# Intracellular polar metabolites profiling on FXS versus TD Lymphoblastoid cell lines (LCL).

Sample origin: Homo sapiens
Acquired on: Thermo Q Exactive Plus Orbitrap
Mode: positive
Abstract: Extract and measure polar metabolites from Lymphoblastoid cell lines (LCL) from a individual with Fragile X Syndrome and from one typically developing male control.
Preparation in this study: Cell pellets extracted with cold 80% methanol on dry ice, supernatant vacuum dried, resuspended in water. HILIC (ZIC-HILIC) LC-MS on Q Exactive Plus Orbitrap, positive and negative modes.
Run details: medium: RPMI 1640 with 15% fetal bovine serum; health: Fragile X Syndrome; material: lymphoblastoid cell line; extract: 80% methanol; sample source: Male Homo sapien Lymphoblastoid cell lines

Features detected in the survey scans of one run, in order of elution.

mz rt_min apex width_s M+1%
147.113 6.14 2.8e4 38 -
165.112 6.14 2.7e4 15 -
186.944 6.17 9.3e4 31 -
89.108 6.17 7.2e4 48 -
237.164 6.17 6.0e4 129 -
160.116 6.17 3.3e4 45 -
155.081 6.17 2.9e4 19 -
200.201 6.17 2.8e4 17 -
155.107 6.17 2.6e4 19 -
204.134 6.19 1.1e5 15 -
120.972 6.19 6.6e4 39 -
168.077 6.19 3.4e4 13 -
163.033 6.19 3.2e4 28 -
223.180 6.19 2.5e4 17 -
141.051 6.21 1.1e5 51 -
193.118 6.21 7.2e4 9 -
172.169 6.21 4.9e4 49 -
252.144 6.21 3.6e4 44 -
190.013 6.21 2.7e4 10 -
131.082 6.21 2.7e4 15 -
203.102 6.21 2.4e4 9 -
152.057 6.24 1.5e5 13 -
282.119 6.24 1.4e5 16 -
125.038 6.24 7.7e4 48 -
198.124 6.24 6.3e4 35 -
174.039 6.24 5.7e4 12 -
153.102 6.24 3.1e4 13 -
176.038 6.24 3.0e4 12 -
194.048 6.26 2.6e5 25 -
137.071 6.26 3.7e4 41 -
82.014 6.26 3.2e4 16 -
365.207 6.26 3.0e4 12 -
172.146 6.26 2.4e4 7 -
202.922 6.26 2.2e4 20 -
187.108 6.29 1.5e5 20 -
203.139 6.29 1.1e5 13 -
147.076 6.29 9.1e4 15 -
165.068 6.29 7.0e4 55 -
182.048 6.29 6.3e4 15 -
212.105 6.29 5.4e4 13 -
